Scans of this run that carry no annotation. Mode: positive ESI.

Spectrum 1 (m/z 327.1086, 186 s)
mz: 133.101 137.060 175.076 175.112 179.071 189.055 189.092 203.070 203.107 208.044 217.086 221.081 231.102 245.118 249.075 249.113 263.091 263.129 291.124 295.117 309.096 309.135
Relative: 57 37 42 36 46 35 55 49 46 36 41 54 49 38 44 50 100 36 38 38 55 46

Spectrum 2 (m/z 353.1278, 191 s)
mz: 147.044 148.112 159.081 161.097 168.066 173.097 176.038 187.075 201.090 215.071 229.087 229.121 243.102 247.098 275.094 289.108 293.098 307.119 317.140 321.107 335.115 335.153
Relative: 100 81 46 41 41 47 41 55 59 50 58 56 47 48 52 63 77 54 52 54 94 58

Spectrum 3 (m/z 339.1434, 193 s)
mz: 135.081 159.081 173.096 187.076 187.111 189.091 201.091 205.099 215.106 229.123 233.080 243.102 257.118 261.075 261.111 275.130 293.104 303.125 307.083 307.130 321.099 321.137
Relative: 51 46 59 42 54 42 50 100 53 43 51 43 45 53 53 63 51 67 47 48 43 79

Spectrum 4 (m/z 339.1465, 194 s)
mz: 135.081 145.102 173.096 187.113 201.091 215.071 215.107 229.086 229.122 233.117 243.101 247.095 257.118 261.075 261.113 275.093 275.129 279.088 303.124 321.099 321.136 339.146
Relative: 42 30 37 30 39 37 37 31 30 31 36 32 33 32 30 30 41 31 44 41 51 100

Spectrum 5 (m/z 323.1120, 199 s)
mz: 98.061 116.071 120.081 158.081 175.076 185.096 189.091 203.070 203.107 217.085 231.101 245.079 245.115 259.095 259.133 263.094 277.109 287.129 291.091 305.103 305.141 323.113
Relative: 62 52 68 46 32 32 40 41 32 39 41 42 37 31 41 32 34 38 35 51 52 100

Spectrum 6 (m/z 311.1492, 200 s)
mz: 159.081 161.097 163.076 173.096 177.091 187.112 191.070 201.091 205.086 215.107 219.101 229.122 233.081 233.117 247.096 247.133 251.089 265.107 275.128 293.103 293.140 311.148
Relative: 51 52 66 43 61 60 58 45 76 52 55 45 83 60 52 58 46 58 67 73 73 100

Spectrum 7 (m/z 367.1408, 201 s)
mz: 136.076 154.087 159.080 173.096 187.111 201.091 215.107 229.086 229.122 243.101 261.113 271.097 289.109 303.124 307.121 321.134 331.120 331.150 335.119 349.129 349.168 367.136
Relative: 42 40 28 31 32 32 39 28 28 38 29 29 42 45 31 29 31 28 37 54 28 100

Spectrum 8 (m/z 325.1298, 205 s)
mz: 159.081 173.097 177.091 187.076 187.112 201.092 205.086 215.106 219.102 229.086 233.081 233.117 247.060 247.097 247.134 261.113 279.124 289.144 293.107 307.119 307.155 325.127
Relative: 38 49 52 41 45 60 63 38 70 46 43 51 38 93 39 69 72 40 39 84 39 100

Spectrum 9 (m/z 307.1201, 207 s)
mz: 157.102 159.081 161.096 173.096 187.112 201.091 215.070 215.106 219.102 229.085 229.124 243.102 243.138 247.060 247.095 261.114 275.058 275.094 289.073 289.109 289.145 307.120
Relative: 16 25 18 31 23 31 20 29 19 35 16 24 20 19 31 34 18 37 21 45 29 100

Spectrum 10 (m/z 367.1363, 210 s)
mz: 109.066 135.080 175.075 201.091 229.086 243.101 257.117 261.111 271.098 275.095 275.127 285.150 289.073 289.109 303.125 307.121 321.135 331.156 335.120 349.130 349.168 367.141
Relative: 28 28 28 40 33 39 30 32 41 28 29 27 37 52 36 29 38 30 39 61 35 100

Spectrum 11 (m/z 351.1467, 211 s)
mz: 159.081 164.071 185.096 189.091 199.112 213.091 217.085 227.106 231.101 241.121 245.117 255.102 259.132 273.078 273.114 287.130 291.126 305.140 315.124 319.126 333.135 351.144
Relative: 18 43 18 20 21 23 18 26 23 18 29 18 20 18 28 22 19 22 19 28 43 100

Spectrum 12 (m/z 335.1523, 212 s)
mz: 113.060 114.064 173.097 187.112 201.092 211.112 215.107 229.085 229.122 243.100 257.119 271.134 275.095 275.130 289.110 289.146 299.131 303.093 303.133 317.106 317.141 335.151
Relative: 20 17 17 21 19 19 21 26 32 27 26 30 21 22 20 26 22 19 17 27 45 100

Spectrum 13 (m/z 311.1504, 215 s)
mz: 145.101 159.081 159.117 163.076 173.097 177.091 187.112 191.070 191.107 205.086 205.123 215.107 219.102 233.081 233.117 247.134 251.091 251.127 275.129 293.103 293.139 311.148
Relative: 41 39 42 42 52 49 47 56 54 53 43 54 50 65 100 56 45 40 49 39 79 53

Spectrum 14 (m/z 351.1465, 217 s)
mz: 173.096 175.076 199.112 203.071 203.107 213.091 227.107 231.101 245.117 255.102 259.134 273.077 273.113 287.129 291.125 305.139 315.123 315.160 319.123 333.134 333.171 351.143
Relative: 17 16 17 14 15 16 22 17 25 14 15 14 23 22 16 20 16 15 20 32 17 100

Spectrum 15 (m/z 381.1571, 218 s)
mz: 173.097 201.091 215.107 217.086 229.122 243.102 257.116 261.113 285.113 285.149 299.129 303.124 317.140 321.135 331.121 335.150 345.133 349.089 349.134 363.145 363.185 381.154
Relative: 35 34 45 34 35 53 49 32 51 33 36 55 41 39 31 37 42 32 44 59 37 100

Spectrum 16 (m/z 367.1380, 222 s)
mz: 135.081 147.044 173.096 187.076 201.092 215.107 229.086 229.122 243.103 247.096 261.111 271.132 289.108 289.144 303.124 303.160 307.119 321.135 335.115 349.128 349.167 367.137
Relative: 40 40 50 40 52 37 46 38 43 50 37 38 52 44 41 46 43 40 49 46 41 100

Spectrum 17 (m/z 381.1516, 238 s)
mz: 109.065 123.081 135.081 187.112 201.092 215.107 229.087 229.122 243.101 257.117 261.113 275.129 285.113 289.107 303.123 303.160 321.134 331.119 345.136 349.129 363.142 381.153
Relative: 35 38 40 40 38 58 43 51 52 46 35 36 43 48 77 37 43 36 37 52 39 100

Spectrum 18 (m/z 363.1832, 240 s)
mz: 173.096 215.108 225.127 229.122 239.108 243.100 243.139 257.117 267.138 271.134 285.113 285.149 299.129 299.165 303.125 317.139 317.176 327.160 331.120 345.133 345.170 363.181
Relative: 34 32 34 37 38 36 37 55 36 36 51 47 32 45 43 31 35 38 41 54 76 100

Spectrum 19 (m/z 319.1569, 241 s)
mz: 157.102 171.117 185.096 199.112 213.090 213.128 227.108 231.101 241.086 241.123 245.116 255.138 259.062 259.103 259.134 273.114 273.150 287.102 287.134 301.108 301.145 319.155
Relative: 24 23 25 31 29 26 29 27 29 34 23 29 23 38 47 31 48 61 26 38 59 100

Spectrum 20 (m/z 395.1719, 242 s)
mz: 95.050 173.096 189.091 191.107 201.091 215.107 229.123 243.102 243.138 257.117 271.134 275.129 285.113 299.129 303.087 303.123 317.102 317.139 345.134 363.145 377.159 395.175
Relative: 35 37 40 35 36 49 34 52 34 55 35 35 43 48 35 38 34 77 51 51 40 100

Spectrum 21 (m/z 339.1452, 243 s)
mz: 145.101 159.081 173.096 177.092 187.112 201.091 205.086 215.107 219.102 229.087 233.118 243.102 243.138 247.096 261.113 261.148 275.129 279.124 289.108 307.119 321.170 339.143
Relative: 51 49 83 51 50 92 49 72 94 60 76 50 54 88 100 51 52 55 52 69 50 71

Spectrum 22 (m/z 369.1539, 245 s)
mz: 117.055 135.081 154.123 161.096 171.149 173.096 175.076 175.112 185.096 189.091 203.107 213.092 217.086 231.102 245.117 259.096 273.112 277.108 291.123 319.118 337.129 369.153
Relative: 25 15 30 21 20 18 19 15 17 24 17 15 19 29 16 27 24 18 25 23 15 100

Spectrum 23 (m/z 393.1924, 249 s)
mz: 123.081 135.081 199.112 227.106 241.086 241.122 255.103 255.139 269.118 269.153 283.134 287.128 297.149 301.108 301.145 315.123 315.160 333.134 343.156 361.129 361.167 375.181
Relative: 51 56 54 59 53 79 66 62 56 59 56 59 57 59 73 55 74 58 58 68 66 100

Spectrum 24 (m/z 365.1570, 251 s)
mz: 135.081 157.102 185.096 199.112 203.107 213.092 227.107 231.102 241.123 245.117 255.101 259.133 273.113 287.129 305.139 315.124 329.176 333.096 333.134 347.149 347.186 365.159
Relative: 29 29 40 33 32 32 47 32 34 48 32 39 46 72 42 40 30 29 52 42 33 100

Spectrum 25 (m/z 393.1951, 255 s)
mz: 119.086 157.101 173.096 227.107 241.122 255.103 255.139 269.119 269.152 273.114 287.129 297.151 301.109 315.125 315.161 333.135 343.156 357.167 361.127 361.168 375.181 393.196
Relative: 28 26 28 34 28 34 30 26 27 26 34 38 34 32 44 28 32 28 30 28 43 100

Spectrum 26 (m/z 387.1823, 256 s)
mz: 93.070 95.050 95.086 105.070 107.086 109.066 119.086 121.065 135.081 145.102 173.097 187.112 189.091 203.071 217.086 235.097 309.147 338.132 341.175 352.147 369.170 387.185
Relative: 21 19 23 23 27 27 24 20 26 22 22 22 27 22 23 20 22 23 23 20 43 100

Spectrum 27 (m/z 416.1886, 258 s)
mz: 93.070 121.102 127.039 169.050 173.096 197.045 219.101 229.086 247.097 261.113 271.097 275.097 275.128 289.108 303.123 307.118 321.134 335.113 349.129 349.166 367.140 381.151
Relative: 38 41 60 55 39 100 47 41 43 57 37 38 43 73 43 62 81 45 99 44 98 64

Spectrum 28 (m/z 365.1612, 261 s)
mz: 157.102 185.097 199.112 213.092 217.087 217.122 227.107 241.123 245.080 245.117 255.102 259.134 269.118 273.113 287.129 287.165 305.139 315.159 333.134 347.149 347.186 365.158
Relative: 32 37 40 36 32 33 56 37 32 52 39 44 32 52 45 45 48 32 51 42 44 100

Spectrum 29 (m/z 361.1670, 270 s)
mz: 95.086 119.086 159.081 185.097 213.128 227.108 241.124 255.138 269.120 269.153 283.097 283.133 283.169 287.129 297.185 301.143 315.159 325.144 329.139 343.156 343.190 361.163
Relative: 16 20 15 16 17 21 26 25 22 18 16 37 20 20 18 25 16 16 36 26 27 100

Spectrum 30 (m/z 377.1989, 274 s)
mz: 157.101 199.113 239.108 239.144 241.159 243.138 257.118 257.154 271.133 271.167 285.113 285.149 299.129 299.165 303.160 317.139 327.160 335.185 345.133 345.170 359.186 377.196
Relative: 15 16 16 16 21 16 17 25 18 15 17 34 19 31 33 17 24 18 18 31 33 100

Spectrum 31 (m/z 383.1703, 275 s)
mz: 95.086 107.086 119.086 140.107 161.097 189.092 203.071 203.107 210.185 213.092 217.086 227.106 231.101 245.118 259.096 263.127 273.113 291.123 305.140 333.133 351.146 383.174
Relative: 21 18 18 19 20 24 17 21 18 19 19 18 27 32 23 17 21 23 18 19 19 100

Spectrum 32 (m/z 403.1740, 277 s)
mz: 95.086 99.045 107.086 109.065 119.086 121.102 123.081 133.102 161.097 175.076 175.112 185.097 215.107 311.128 325.144 325.181 343.155 357.168 371.151 385.164 385.205 403.173
Relative: 18 18 16 17 20 18 18 18 17 19 16 19 16 18 18 22 19 18 18 18 25 100

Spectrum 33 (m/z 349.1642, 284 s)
mz: 161.096 187.112 211.113 215.107 229.087 229.123 239.108 243.138 257.082 257.118 257.153 271.133 271.170 275.128 289.108 289.144 299.128 317.139 317.176 331.154 331.191 349.164
Relative: 30 34 32 32 28 51 28 37 29 45 27 52 34 39 31 60 30 68 29 29 42 100

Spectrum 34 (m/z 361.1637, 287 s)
mz: 107.086 135.081 145.101 183.066 227.108 241.122 269.118 269.153 283.133 283.170 287.129 301.108 301.144 301.180 311.165 315.196 329.103 329.139 329.176 343.155 343.191 361.164
Relative: 21 21 21 54 21 30 27 24 38 24 21 44 40 21 21 21 37 40 30 24 34 100

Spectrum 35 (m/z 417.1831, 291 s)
mz: 105.071 107.086 109.102 119.086 121.102 133.102 135.081 149.097 159.117 175.112 187.112 189.092 265.122 279.138 283.133 297.149 325.181 339.164 357.171 357.207 385.165 399.224
Relative: 82 81 64 100 68 76 76 66 71 80 70 82 76 77 70 87 70 88 93 74 96 96

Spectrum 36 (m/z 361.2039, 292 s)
mz: 107.086 133.101 173.096 199.112 213.128 227.107 241.123 255.139 269.118 283.134 283.167 287.129 301.144 301.180 311.129 311.161 315.196 329.139 329.176 343.154 343.191 361.202
Relative: 31 31 29 31 33 42 54 38 39 43 46 29 49 38 28 30 30 54 50 29 60 100

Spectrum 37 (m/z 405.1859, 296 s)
mz: 95.086 107.086 117.055 119.086 159.117 187.112 217.123 239.106 257.118 267.139 271.134 295.134 299.129 313.144 327.159 327.195 345.170 355.193 373.164 373.200 387.179 405.190
Relative: 30 31 29 31 24 24 23 28 24 33 23 25 24 31 40 26 28 24 44 27 41 100

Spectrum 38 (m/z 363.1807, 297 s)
mz: 93.070 119.086 121.102 145.101 173.096 187.112 229.123 243.138 257.154 271.098 271.134 285.149 285.185 289.144 303.160 313.144 313.180 331.118 331.155 331.191 345.203 363.179
Relative: 22 28 24 23 25 22 38 35 26 23 40 43 25 24 37 32 28 31 47 27 22 100

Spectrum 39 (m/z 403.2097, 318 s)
mz: 93.071 95.086 105.071 107.086 109.065 119.086 121.102 123.081 133.102 145.102 159.118 161.097 217.123 237.037 283.170 311.165 325.180 343.191 371.186 385.201 385.240 403.213
Relative: 20 18 20 24 20 20 20 19 20 20 19 21 19 23 19 24 21 22 35 21 24 100

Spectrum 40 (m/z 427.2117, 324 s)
mz: 81.071 93.071 95.086 105.071 109.066 111.081 119.086 121.102 133.102 135.081 145.101 159.117 161.097 177.092 199.112 203.107 217.123 231.103 285.148 349.180 409.241 427.209
Relative: 8 8 13 9 7 8 9 11 10 9 10 10 10 13 10 9 8 7 12 8 7 100

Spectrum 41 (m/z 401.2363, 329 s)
mz: 85.029 93.070 95.086 107.086 119.086 121.102 135.081 157.102 161.096 171.118 175.113 185.134 187.112 281.156 309.148 323.200 341.176 341.213 369.171 369.209 383.223 401.235
Relative: 5 5 6 6 5 6 8 6 5 5 6 5 7 5 5 6 6 6 6 11 9 100

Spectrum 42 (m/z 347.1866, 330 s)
mz: 95.086 119.086 121.102 129.019 145.102 159.118 173.097 197.133 199.112 213.127 227.144 241.124 241.159 255.138 269.154 269.190 273.149 287.165 315.160 315.196 329.175 347.185
Relative: 19 18 18 38 20 19 18 27 23 28 23 25 23 36 35 20 25 28 46 29 19 100

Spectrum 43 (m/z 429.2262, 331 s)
mz: 81.071 93.071 95.086 107.086 109.102 119.086 121.102 123.081 133.102 135.117 151.112 159.117 161.097 161.133 173.096 175.112 203.106 213.127 287.164 369.207 411.179 429.231
Relative: 10 8 10 12 8 9 9 11 14 10 10 9 8 8 8 10 8 9 9 9 17 100

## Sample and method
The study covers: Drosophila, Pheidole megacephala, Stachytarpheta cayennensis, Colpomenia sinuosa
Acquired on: Q Exactive
Sample: latitude and longitude as deposited: 21.63 N, 158.05 W; method: C18 reverse phase, positive mode, Q Exactive; material: seawater dissolved organic matter; extract: methanol (100%)
Title: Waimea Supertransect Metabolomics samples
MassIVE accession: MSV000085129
